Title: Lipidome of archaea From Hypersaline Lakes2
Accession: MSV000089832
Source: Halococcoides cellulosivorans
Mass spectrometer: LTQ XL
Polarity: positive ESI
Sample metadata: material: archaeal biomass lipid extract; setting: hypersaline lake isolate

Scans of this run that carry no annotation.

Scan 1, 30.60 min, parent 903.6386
885.4238 14
883.5610 12
860.8130 12
859.7261 50
816.7032 21
815.6918 32
797.4908 22
771.5867 17
709.5257 15
679.5838 70
665.4538 10
661.5158 13
639.5934 16
617.3888 15
595.3679 11
591.5776 14
577.1593 12
573.4948 27
533.2192 14
529.3856 27
489.2404 14
485.4382 34
441.4167 32
401.1147 17
397.3274 41
358.2761 13
357.2582 100
353.3235 49
314.3318 12
313.2680 64
311.2213 13
309.3176 59
269.3243 12
265.2041 48
221.1753 27
219.2468 11

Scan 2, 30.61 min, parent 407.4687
361.3513 25
360.3853 100

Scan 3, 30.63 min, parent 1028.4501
1026.7188 26
1025.8257 44
1011.8718 16
1009.9503 6
1009.2927 4
1008.3148 6
999.9126 4
957.9883 12
939.7324 8
921.7934 5
911.9317 8
890.5689 6
849.7894 100
765.9268 5
751.8522 9
750.8585 26
749.7875 39
725.5881 5
711.4485 5
601.5635 5
599.5352 7
545.7010 9
531.6326 4
477.2166 5
423.3646 5
385.3040 6
261.1677 19

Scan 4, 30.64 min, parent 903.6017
885.3932 12
883.4478 18
860.8373 19
859.6101 65
816.7291 15
815.7584 67
772.5540 14
771.5742 18
753.1746 14
709.6090 12
683.5106 23
680.5464 40
679.4867 61
640.8069 12
639.6508 24
621.4937 11
617.4573 19
595.5842 32
591.5405 19
573.2541 21
551.6636 16
529.5308 31
507.5764 11
485.3400 30
441.4420 38
397.3647 43
358.3173 17
357.2868 100
355.2736 12
353.3942 46
313.3584 68
311.2758 15
309.2762 52
269.1161 17
265.2620 51
221.2162 39

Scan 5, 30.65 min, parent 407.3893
360.4001 100

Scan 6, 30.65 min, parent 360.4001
343.5161 100
212.9581 17

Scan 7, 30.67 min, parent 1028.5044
1026.7979 18
1025.8352 50
1011.6902 41
1010.4464 4
1009.3230 11
1007.8740 4
981.7913 5
980.7334 4
979.7478 4
975.8259 5
957.7803 10
939.7783 6
921.9457 5
912.0581 8
849.7878 100
847.9252 5
753.6725 4
751.9307 14
750.8857 31
749.6929 49
668.8659 5
561.5961 5
545.8574 4
532.5983 6
507.5134 5
505.8548 4
449.5457 5
395.4182 4
261.0957 26
245.2723 5

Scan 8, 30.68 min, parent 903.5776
885.7371 22
883.6729 46
860.7520 20
859.6145 69
816.6713 26
815.6684 65
797.3757 11
771.6204 28
727.8597 20
683.7413 10
680.5400 25
679.4919 78
665.4438 22
639.6358 11
617.5447 32
596.6217 10
595.5480 27
577.4946 13
573.3793 30
551.6171 13
529.3210 36
489.4477 10
485.2711 28
441.2132 47
398.2822 10
397.2208 56
358.2999 17
357.2713 100
355.4133 10
353.2231 46
313.2399 78
309.1886 58
267.3318 25
265.2690 62
223.2660 19
221.2541 32

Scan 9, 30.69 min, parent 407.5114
361.4433 26
360.4087 100

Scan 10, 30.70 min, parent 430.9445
413.1658 6
412.1419 11
384.3684 4
383.3517 7
364.0236 7
363.0149 100
295.0353 29
226.9714 28

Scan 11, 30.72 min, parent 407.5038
360.3499 100

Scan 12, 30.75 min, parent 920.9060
905.6762 8
904.6679 39
903.7509 100
903.1094 13
901.6556 10
883.7324 5
679.5161 5
397.3690 6
357.3140 6
313.3826 5
309.2144 5
265.2490 5

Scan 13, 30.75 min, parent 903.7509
885.5683 28
884.6041 20
883.5645 37
860.7923 20
859.7134 54
841.3107 18
815.7698 29
797.6619 22
753.4099 10
684.7890 10
683.8090 15
680.4476 16
679.4248 100
661.2729 19
639.5863 12
620.9315 9
595.5449 20
591.4551 11
573.4471 25
551.6680 8
529.3360 33
485.3967 35
442.3132 18
441.3813 39
401.0461 14
399.1770 14
397.3480 44
358.3120 9
357.2292 63
353.3792 43
313.2056 74
311.2580 14
309.2183 49
269.2406 10
221.2748 46
219.2655 8

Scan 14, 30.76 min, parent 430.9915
413.2831 5
412.3338 9
384.3272 4
383.2808 5
363.9418 6
362.9124 100
294.9273 29
226.9657 26

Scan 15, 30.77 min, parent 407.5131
360.3683 100

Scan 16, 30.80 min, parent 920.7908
905.6746 7
904.6047 38
903.6617 100
903.0444 18
901.7369 10
883.6665 5
851.7735 6
397.2452 4
357.2003 6
353.2649 6
309.1924 5

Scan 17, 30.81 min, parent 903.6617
885.4976 30
884.5463 18
883.6359 91
860.7198 34
859.4919 68
815.6205 78
797.9323 32
771.4888 13
683.6751 26
680.3408 20
679.5325 90
661.2033 14
639.7554 13
635.5125 17
621.1962 18
617.4413 25
595.4841 26
572.9733 20
551.4836 17
547.4894 13
529.2866 45
507.7368 16
487.4945 13
485.3596 33
441.4613 62
400.7632 24
398.7150 18
397.3258 57
358.3821 26
357.2639 100
355.2808 17
353.3568 72
313.3453 73
309.3075 93
265.2517 67
221.2107 70

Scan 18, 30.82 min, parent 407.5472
361.3597 24
360.3725 100

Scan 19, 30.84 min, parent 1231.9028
1230.1150 100
726.7363 27
725.7590 19
724.7137 19

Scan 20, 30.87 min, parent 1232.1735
1230.0928 100
726.7355 18
725.6949 37
724.6635 19

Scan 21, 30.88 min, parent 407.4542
360.4373 100

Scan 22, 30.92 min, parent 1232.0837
1230.1072 100
726.6450 28
725.5839 34
724.4321 27

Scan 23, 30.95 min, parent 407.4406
361.4057 24
360.3911 100

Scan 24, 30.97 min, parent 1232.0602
1232.0524 100
1230.1357 4
726.7166 1
725.6751 1
724.6740 1

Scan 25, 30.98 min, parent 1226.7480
1047.3158 10
885.0250 12
723.5325 100

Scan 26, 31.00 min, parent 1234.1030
1234.0940 19
1231.9832 100

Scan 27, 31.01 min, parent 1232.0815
1230.1661 100
726.6299 45
725.6229 36
724.7311 40

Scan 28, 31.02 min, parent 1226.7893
1047.3556 11
885.2211 12
723.6108 100

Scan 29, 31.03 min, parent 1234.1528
1232.1226 100

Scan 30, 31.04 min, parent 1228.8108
1047.3247 13
885.3133 10
884.6569 4
724.6543 24
723.5986 100
